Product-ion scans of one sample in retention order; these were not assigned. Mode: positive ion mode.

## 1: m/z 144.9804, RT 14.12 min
Mass	121.964	122.970	123.963	131.960	133.960	144.980
Rel. Int.	100	2	8	25	3	36

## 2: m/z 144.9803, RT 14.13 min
Mass	103.955	121.964	122.968	123.963	131.959	144.981
Rel. Int.	3	100	3	9	20	28

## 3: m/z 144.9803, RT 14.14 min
Mass	121.964	123.962	131.959	133.958	144.980
Rel. Int.	100	9	19	3	27

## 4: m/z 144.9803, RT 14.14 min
Mass	121.964	123.964	131.960	144.981
Rel. Int.	100	3	21	48

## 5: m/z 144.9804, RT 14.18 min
Mass	121.964	123.962	131.960	144.980
Rel. Int.	100	4	19	51

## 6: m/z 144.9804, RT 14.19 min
Mass	121.965	122.966	123.962	131.959	144.980
Rel. Int.	100	3	6	16	43

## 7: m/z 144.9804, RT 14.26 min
Mass	121.964	123.961	131.960	144.980
Rel. Int.	100	9	21	32

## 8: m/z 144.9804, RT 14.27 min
Mass	121.965	122.969	123.962	131.960	133.961	144.981
Rel. Int.	100	3	8	20	2	35

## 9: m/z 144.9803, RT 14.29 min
Mass	121.964	123.962	131.958	144.981
Rel. Int.	100	8	28	42

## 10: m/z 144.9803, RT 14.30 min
Mass	121.964	123.963	131.960	133.955	144.980
Rel. Int.	100	6	23	2	39

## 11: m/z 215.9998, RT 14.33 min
Mass	87.976	133.932	147.003	149.087	152.964	159.960	161.077	162.961	173.989	197.108
Rel. Int.	65	9	8	8	9	7	8	9	100	10

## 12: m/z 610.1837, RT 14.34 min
Mass	221.084	239.094	285.009	299.060	355.069	356.068	373.095	415.031	577.131	610.183
Rel. Int.	18	52	36	41	100	46	13	12	22	73

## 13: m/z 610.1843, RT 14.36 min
Mass	221.079	239.096	285.010	355.068	356.071	357.066	371.108	418.984	577.123	610.187
Rel. Int.	13	41	28	100	48	24	15	14	15	90

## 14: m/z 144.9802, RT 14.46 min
Mass	121.964	123.963	131.960	133.957	144.980
Rel. Int.	100	9	23	2	43

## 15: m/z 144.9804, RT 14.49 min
Mass	121.964	123.962	131.960	144.981
Rel. Int.	100	5	20	33

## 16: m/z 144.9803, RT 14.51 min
Mass	121.964	123.961	131.960	144.981
Rel. Int.	100	7	25	31

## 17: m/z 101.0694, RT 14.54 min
Mass	83.085	101.070
Rel. Int.	6	100

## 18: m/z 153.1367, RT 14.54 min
Mass	112.075	153.137
Rel. Int.	10	100

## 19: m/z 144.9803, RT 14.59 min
Mass	121.964	123.962	131.960	144.980
Rel. Int.	100	5	22	49

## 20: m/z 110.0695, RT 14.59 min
Mass	80.938	98.001	110.071
Rel. Int.	5	8	100

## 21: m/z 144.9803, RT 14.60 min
Mass	121.964	123.962	131.960	144.980
Rel. Int.	100	5	21	46

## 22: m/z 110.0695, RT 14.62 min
Mass	88.000	93.041	97.007	110.070
Rel. Int.	5	3	27	100

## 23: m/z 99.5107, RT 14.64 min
Mass	79.996	88.004	89.090	91.002	97.008	98.007
Rel. Int.	15	66	13	18	100	46

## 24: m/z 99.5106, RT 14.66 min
Mass	78.997	79.997	84.992	88.003	89.000	91.933	96.856	97.008	97.043	98.006
Rel. Int.	16	12	3	66	50	3	3	100	4	45

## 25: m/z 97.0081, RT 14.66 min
Mass	84.992	87.004	88.003	92.998	97.008
Rel. Int.	5	13	34	30	100

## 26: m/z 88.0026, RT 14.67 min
Mass	74.997	78.997	80.940	82.001	88.001
Rel. Int.	65	35	35	89	100

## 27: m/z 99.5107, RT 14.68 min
Mass	74.934	78.997	79.995	88.002	88.996	89.998	96.011	97.008	97.045	98.005
Rel. Int.	3	16	8	46	2	2	4	100	2	31

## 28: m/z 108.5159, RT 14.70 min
Mass	77.995	87.003	94.009	95.011	95.986	96.008	98.012	99.011	99.947	105.011
Rel. Int.	12	100	10	28	11	42	51	11	18	17

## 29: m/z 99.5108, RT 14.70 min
Mass	74.934	83.995	87.004	88.002	88.024	89.002	92.947	96.007	97.008	98.005
Rel. Int.	6	6	16	52	6	20	6	9	100	31

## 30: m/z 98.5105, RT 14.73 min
Mass	77.997	79.019	82.995	87.002	88.003	88.950	90.943	95.011	96.008	97.008
Rel. Int.	13	2	3	100	25	2	4	2	59	22

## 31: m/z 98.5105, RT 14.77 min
Mass	77.997	78.996	79.016	82.996	87.003	88.001	95.015	96.008	96.122	97.008
Rel. Int.	11	6	3	9	100	13	3	62	2	18

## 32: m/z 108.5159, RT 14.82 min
Mass	77.997	79.013	86.003	87.003	96.008	97.009	97.025	98.012	99.948	106.031
Rel. Int.	11	3	8	100	58	8	7	9	8	14

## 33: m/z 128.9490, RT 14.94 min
Mass	80.930	102.018	102.998	117.935	117.957	118.936	126.016	128.949
Rel. Int.	9	8	9	8	5	7	11	100

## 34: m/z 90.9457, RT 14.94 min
Mass	77.994	78.997	86.022	87.003	88.003	88.022	89.000	90.947
Rel. Int.	25	11	11	100	39	14	13	51

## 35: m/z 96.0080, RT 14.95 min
Mass	77.997	82.993	85.006	87.003	88.004	88.999	96.009
Rel. Int.	15	3	4	100	10	4	20

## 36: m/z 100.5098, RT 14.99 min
Mass	77.997	87.002	88.003	90.943	90.996	96.006	97.010
Rel. Int.	8	100	27	10	6	15	29

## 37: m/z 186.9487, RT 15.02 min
Mass	84.959	90.948	98.974	118.942	128.946	135.944	146.959	148.958	150.966	163.941
Rel. Int.	30	32	24	100	28	23	27	29	33	52

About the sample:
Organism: Citrus sinensis
Acquired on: maXis 4G
Preparation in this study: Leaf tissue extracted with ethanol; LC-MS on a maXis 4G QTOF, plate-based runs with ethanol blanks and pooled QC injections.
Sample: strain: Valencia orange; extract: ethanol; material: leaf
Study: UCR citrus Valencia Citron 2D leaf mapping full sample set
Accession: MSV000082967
